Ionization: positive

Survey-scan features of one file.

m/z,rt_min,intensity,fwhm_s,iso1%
607.104,3.81,1.3e1,3,-
141.959,3.82,4.7e1,5,-
177.055,3.82,1.4e1,5,-
169.985,3.82,7.1e0,5,-
128.955,3.83,3.9e1,6,-
408.189,3.85,5.4e1,3,-
141.963,3.85,5.4e1,6,-
111.985,3.85,1.7e1,6,-
112.960,3.86,1.0e1,5,-
245.193,3.86,5.2e1,3,-
1161.292,3.86,3.6e1,3,-
186.961,3.86,2.8e1,4,-
614.153,3.87,1.7e1,3,-
110.017,3.88,9.1e0,6,-
587.147,3.89,2.2e1,3,-
600.612,3.89,1.1e1,3,-
593.124,3.89,8.1e0,3,-
102.090,3.90,2.3e1,5,-
112.017,3.90,1.5e1,7,-
102.016,3.90,9.7e0,5,-
139.027,3.91,9.1e0,9,-
633.147,3.92,3.7e1,3,-
667.095,3.92,1.7e1,5,-
545.052,3.94,2.1e1,3,-
102.096,3.94,1.6e1,4,-
115.963,3.96,1.4e1,6,-
186.961,3.97,2.4e1,6,-
114.971,3.97,1.2e1,8,-
422.161,3.98,3.3e1,3,-
130.969,4.00,5.6e1,52,-
111.021,4.00,3.0e1,19,-
595.176,4.01,5.0e1,4,-
355.064,4.01,8.1e0,3,-
337.063,4.03,5.0e1,6,29
112.962,4.03,8.1e0,4,-
111.986,4.03,1.9e1,7,-
141.961,4.04,5.4e1,27,-
100.510,4.04,1.0e1,5,-
432.282,4.04,1.0e1,4,-
620.073,4.05,1.1e1,4,-
587.144,4.06,5.4e1,4,-
619.091,4.06,5.0e1,4,-
330.554,4.06,3.3e1,3,-
1185.242,4.06,3.1e1,2,-
1749.403,4.06,1.3e1,2,-
112.015,4.06,1.3e1,9,-
619.078,4.07,4.2e1,4,-
130.007,4.08,8.4e0,4,-
677.144,4.08,1.2e1,3,-
448.102,4.13,3.8e1,2,-
159.105,4.14,1.3e1,2,-
110.020,4.14,1.1e1,12,-
114.975,4.14,9.1e0,7,-
158.003,4.15,1.3e1,6,-
1184.240,4.15,1.2e1,3,-
610.274,4.15,1.0e1,6,-
100.507,4.15,8.1e0,4,-
330.554,4.16,2.7e1,5,-
568.854,4.16,7.1e0,5,-
593.124,4.17,1.8e1,4,-
568.394,4.17,1.2e1,5,-
664.073,4.18,3.2e1,3,-
1151.297,4.18,8.7e0,3,-
158.009,4.19,1.4e1,7,-
186.959,4.20,3.0e1,12,-
117.938,4.22,7.5e0,8,-
110.017,4.23,1.0e1,4,-
339.076,4.25,3.1e1,6,-
112.019,4.25,1.3e1,5,-
112.964,4.25,1.3e1,4,-
115.967,4.25,1.1e1,8,-
593.149,4.27,7.1e0,5,-
117.941,4.28,1.1e1,5,-
111.990,4.28,1.0e1,4,-
143.959,4.29,1.0e1,5,-
617.156,4.30,3.3e1,4,-
159.959,4.31,1.1e1,5,-
100.508,4.31,1.1e1,14,-
158.004,4.34,1.6e1,12,-
112.958,4.35,1.2e1,10,-
100.512,4.36,1.2e1,5,-
113.966,4.37,6.0e1,65,-
179.072,4.39,5.5e1,3,-
810.119,4.39,4.1e1,3,-
105.037,4.39,2.0e1,3,-
406.060,4.40,3.1e1,4,-
112.963,4.40,1.0e1,4,-
463.126,4.42,5.7e1,3,-
819.212,4.42,3.4e1,4,-
801.189,4.42,2.7e1,3,-
421.061,4.42,1.7e1,3,-
785.195,4.43,1.9e1,3,-
835.187,4.43,1.2e1,3,-
169.979,4.43,9.2e0,5,-
577.167,4.44,1.7e1,6,-
102.093,4.45,1.9e1,5,-
579.174,4.46,2.3e1,6,-
159.969,4.46,1.4e1,8,-
566.147,4.46,7.1e0,4,-
115.965,4.46,1.7e1,11,-
186.963,4.47,3.3e1,6,-
359.162,4.47,9.1e0,3,-
130.011,4.48,9.1e0,2,-
736.755,4.49,1.3e1,4,-
130.969,4.50,5.2e1,41,6
154.992,4.51,1.4e1,6,-
141.961,4.52,6.0e1,13,-
682.151,4.53,2.7e1,4,-
145.933,4.53,1.7e1,3,-
716.144,4.53,1.5e1,3,-
279.173,4.55,3.2e1,5,-
596.173,4.55,3.0e1,4,-
577.161,4.55,1.8e1,4,-
110.019,4.56,1.3e1,12,-
169.975,4.56,1.0e1,6,-
757.203,4.57,4.9e1,3,-
147.046,4.57,1.0e1,3,-
757.219,4.58,5.1e1,4,46
186.963,4.58,2.8e1,2,-
159.967,4.58,1.2e1,6,-
788.219,4.59,2.4e1,3,-
111.987,4.60,2.0e1,9,-
115.968,4.60,1.8e1,8,-
113.020,4.60,7.1e0,2,-
112.962,4.61,1.1e1,4,-
347.173,4.62,4.1e1,2,-
128.955,4.63,5.6e1,12,-
102.015,4.63,8.1e0,17,-
233.087,4.64,2.1e1,4,-
554.234,4.64,1.3e1,3,-
669.169,4.65,5.8e1,4,21
342.152,4.65,2.5e1,3,-
594.171,4.65,1.6e1,4,-
154.999,4.65,1.5e1,7,-
787.215,4.67,4.9e1,3,-
788.240,4.68,2.2e1,5,-
100.507,4.68,9.1e0,5,-
540.243,4.68,2.8e1,4,-
609.196,4.68,1.6e1,3,-
141.964,4.69,6.1e1,6,-
186.964,4.69,3.9e1,3,-
313.149,4.69,2.2e1,3,-
568.265,4.69,1.1e1,4,-
141.960,4.72,5.4e1,7,-
464.126,4.72,2.2e1,3,-
112.016,4.72,1.8e1,9,-
114.976,4.73,1.3e1,7,-
159.977,4.76,9.6e0,5,-
111.519,4.76,8.1e0,6,-
433.011,4.77,8.7e0,4,-
114.972,4.80,1.1e1,5,-
129.955,4.80,7.1e0,5,-
141.964,4.81,5.2e1,4,-
102.095,4.81,1.6e1,18,-
154.991,4.83,1.5e1,6,-
156.966,4.83,9.1e0,5,-
855.151,4.85,3.4e1,4,-
854.149,4.85,3.3e1,4,-
429.071,4.85,1.3e1,5,-
839.181,4.85,8.4e0,3,-
430.091,4.85,8.1e0,4,-
795.139,4.85,4.0e1,3,-
1595.351,4.86,2.0e1,3,-
111.991,4.86,1.7e1,5,-
810.134,4.86,1.3e1,3,-
840.126,4.86,1.2e1,3,-
744.211,4.87,4.2e1,4,39
145.935,4.87,1.3e1,7,-
776.815,4.87,1.2e1,3,-
117.936,4.87,1.1e1,5,-
114.968,4.87,1.0e1,4,-
786.226,4.87,9.1e0,3,-
185.983,4.87,7.1e0,13,-
413.074,4.88,1.8e1,5,-
649.095,4.89,2.2e1,4,-
412.582,4.89,1.1e1,3,-
169.977,4.90,1.0e1,6,-
347.079,4.90,5.8e1,3,-
385.128,4.90,3.5e1,4,-
110.019,4.90,1.3e1,12,-
625.183,4.90,1.1e1,5,-
139.983,4.92,1.2e1,6,-
171.999,4.93,9.1e0,8,-
175.149,4.94,9.8e0,4,-
567.177,4.96,2.3e1,3,-
182.191,4.96,3.7e1,5,-
579.174,4.97,3.0e1,4,-
112.017,4.97,2.0e1,8,-
355.115,4.97,1.8e1,5,-
671.198,5.00,4.5e1,5,-
115.964,5.00,1.6e1,4,-
110.019,5.00,1.3e1,3,-
130.967,5.01,5.0e1,5,-
638.199,5.02,1.5e1,4,-
169.978,5.02,1.3e1,7,-
111.982,5.03,1.9e1,10,-
569.329,5.03,1.8e1,5,-
738.117,5.04,1.4e1,4,-
117.960,5.04,1.0e1,4,-
111.522,5.06,9.1e0,8,-
159.965,5.07,1.4e1,10,-
100.512,5.07,1.2e1,5,-
112.959,5.07,1.2e1,8,-
241.889,5.07,1.2e1,6,-
117.936,5.08,1.5e1,2,-
149.957,5.11,7.1e0,6,-
102.010,5.11,7.1e0,5,-
743.228,5.12,2.4e1,4,-
158.005,5.12,1.9e1,7,-
317.037,5.12,6.2e1,5,-
159.970,5.12,1.2e1,8,-
143.968,5.14,1.1e1,3,-
139.978,5.14,7.3e0,5,-
111.986,5.15,2.0e1,4,-
100.510,5.15,1.7e1,14,-
114.974,5.16,1.0e1,5,-
639.193,5.18,3.7e1,5,-
102.091,5.18,1.8e1,8,-
156.969,5.18,1.2e1,10,-
208.942,5.18,7.1e0,6,-
111.519,5.18,6.9e0,4,-
184.982,5.21,1.0e1,6,-
112.017,5.22,2.8e1,8,-
105.038,5.23,1.1e1,4,-
186.958,5.25,3.9e1,36,-
102.093,5.25,1.5e1,3,-
117.965,5.26,7.2e0,5,-
111.021,5.27,5.1e1,29,-
112.961,5.27,1.2e1,5,-
636.050,5.28,1.3e1,3,-
588.092,5.29,5.7e1,4,-
633.087,5.29,2.3e1,4,-
593.054,5.29,1.8e1,3,-
496.424,5.29,1.5e1,4,-
509.136,5.29,1.0e1,5,-
592.063,5.30,4.8e1,3,-
111.987,5.31,1.8e1,9,-
757.215,5.31,1.5e1,4,-
117.934,5.31,7.0e0,5,-
142.972,5.32,1.0e1,3,-
831.198,5.33,1.7e1,2,-
522.254,5.33,1.5e1,4,-
110.020,5.34,2.0e1,6,-
154.998,5.34,1.6e1,6,-
846.222,5.34,1.6e1,4,-
102.093,5.35,1.8e1,5,-
477.110,5.36,2.4e1,5,-
171.999,5.37,1.0e1,5,-
143.965,5.37,8.4e0,3,-
241.888,5.38,9.1e0,7,-
117.966,5.39,7.1e0,4,-
117.962,5.41,1.2e1,7,-
112.518,5.41,8.1e0,4,-
520.228,5.42,1.1e1,4,-
102.096,5.43,1.6e1,6,-
100.511,5.43,1.6e1,3,-
201.006,5.45,9.1e0,5,-
114.970,5.45,1.1e1,9,-
130.013,5.47,8.3e0,4,-
145.929,5.50,1.4e1,4,-
746.192,5.51,2.2e1,3,-
494.135,5.51,5.1e1,4,-
117.936,5.51,7.4e0,6,-
755.277,5.52,1.7e1,4,-
771.223,5.52,1.6e1,5,-
112.960,5.53,1.8e1,4,-
145.932,5.54,1.9e1,2,-
671.207,5.54,1.6e1,6,-
396.083,5.54,1.0e1,3,-
495.142,5.55,1.0e1,5,-
102.013,5.55,7.1e0,6,-
835.275,5.56,1.7e1,3,-
186.959,5.57,4.1e1,14,-
149.956,5.58,8.3e0,7,-
128.953,5.59,5.3e1,5,-
111.984,5.60,2.6e1,19,-
100.511,5.61,1.2e1,6,-
112.963,5.62,1.7e1,6,-
154.996,5.64,1.5e1,4,-
720.225,5.64,1.4e1,4,-
169.978,5.65,1.3e1,7,-
115.964,5.66,1.7e1,4,-
100.508,5.66,1.3e1,5,-
110.019,5.67,2.2e1,10,-
599.312,5.67,1.6e1,4,-
145.930,5.67,1.5e1,3,-
739.190,5.67,8.1e0,4,-
567.167,5.68,2.6e1,3,-
117.934,5.69,1.5e1,3,-
692.210,5.69,7.1e0,3,-
112.019,5.70,2.5e1,6,-
155.002,5.70,1.3e1,5,-
128.951,5.71,5.2e1,3,-
141.960,5.71,5.1e1,6,-
102.093,5.71,1.8e1,4,-
156.965,5.71,7.1e0,3,-
149.957,5.72,1.1e1,4,-
130.969,5.73,6.2e1,54,-
113.020,5.73,7.1e0,6,-
169.982,5.75,1.3e1,5,-
171.995,5.76,1.5e1,10,-
331.087,5.78,1.9e1,6,-
102.095,5.78,1.8e1,4,-
159.968,5.78,1.6e1,7,-
580.154,5.79,1.1e1,6,-
184.986,5.79,8.3e0,7,-
149.951,5.80,8.1e0,3,-
112.958,5.81,1.5e1,5,-
557.180,5.82,4.7e1,4,41
130.009,5.83,9.1e0,11,-
185.988,5.83,8.1e0,8,-
128.954,5.84,5.5e1,22,-
149.961,5.84,1.0e1,3,-
227.031,5.85,1.3e1,4,-
111.524,5.87,8.1e0,6,-
110.020,5.88,1.6e1,13,-
100.511,5.89,1.9e1,6,-
149.951,5.89,8.2e0,6,-
121.030,5.90,1.4e1,4,-
158.008,5.92,1.6e1,5,-
111.523,5.92,9.2e0,5,-
182.985,5.94,1.6e1,4,-
143.957,5.94,7.1e0,4,-
130.972,5.95,6.2e1,3,-
1469.639,5.96,1.6e1,2,-
111.520,5.98,9.1e0,3,-
112.019,6.00,2.7e1,3,-
115.968,6.00,2.1e1,13,-
112.961,6.01,1.3e1,6,-
102.094,6.02,1.1e1,4,-
599.141,6.03,1.1e1,5,-
303.895,6.04,8.1e0,5,-
126.956,6.05,7.1e0,8,-
631.189,6.06,1.2e1,3,-
169.976,6.10,1.3e1,3,-
111.987,6.11,3.0e1,4,-
154.996,6.12,2.4e1,10,-
690.226,6.12,2.2e1,5,-
156.968,6.13,1.6e1,11,-
139.992,6.14,1.5e1,3,-
111.523,6.14,7.1e0,3,-
128.953,6.16,4.9e1,5,-
659.193,6.18,1.0e1,5,-
130.013,6.19,1.0e1,4,-
111.985,6.22,2.3e1,6,-
143.959,6.22,1.2e1,3,-
100.510,6.23,2.1e1,28,-
139.997,6.23,1.2e1,5,-
111.521,6.23,7.1e0,5,-
172.004,6.24,1.0e1,4,-
145.933,6.25,1.9e1,12,-
115.967,6.27,2.1e1,5,-
112.964,6.27,1.4e1,7,-
690.240,6.27,1.3e1,3,-
110.019,6.28,2.3e1,20,-
137.990,6.33,7.6e0,3,-
154.998,6.33,2.2e1,5,-
112.018,6.34,3.3e1,29,-
115.972,6.36,2.2e1,5,-
111.986,6.37,2.2e1,7,-
778.249,6.38,1.6e1,3,-
141.965,6.38,6.0e1,3,-
801.234,6.38,3.2e1,4,-
171.996,6.39,1.2e1,6,-
258.886,6.40,1.1e1,3,-
873.179,6.41,3.1e1,4,-
797.269,6.44,2.9e1,5,-
159.965,6.44,1.5e1,5,-
156.964,6.45,9.9e0,4,-
169.983,6.46,1.5e1,4,-
114.975,6.46,1.4e1,3,-
201.012,6.46,1.0e1,4,-
112.517,6.47,7.1e0,6,-
112.965,6.48,1.4e1,8,-
110.020,6.49,2.3e1,17,-
102.093,6.49,1.6e1,5,-
159.970,6.49,1.9e1,7,-
729.211,6.50,1.8e1,3,-
130.968,6.51,6.0e1,12,-
154.999,6.51,2.8e1,6,-
139.992,6.51,1.3e1,6,-
241.883,6.52,1.2e1,3,-
182.994,6.52,1.0e1,5,-
141.964,6.55,6.0e1,4,-
115.970,6.55,2.3e1,3,-
102.095,6.56,1.3e1,3,-
241.892,6.58,1.2e1,4,-
182.984,6.59,2.4e1,4,-
112.521,6.60,7.1e0,6,-
185.989,6.63,7.5e0,5,-
112.018,6.65,3.5e1,12,-
139.992,6.65,1.4e1,5,-
115.968,6.66,2.7e1,9,-
114.972,6.66,1.3e1,15,-
201.012,6.67,1.1e1,3,-
112.015,6.68,3.0e1,6,-
158.002,6.69,1.7e1,5,-
113.018,6.69,9.1e0,8,-
182.993,6.70,1.6e1,5,-
126.960,6.71,9.2e0,7,-
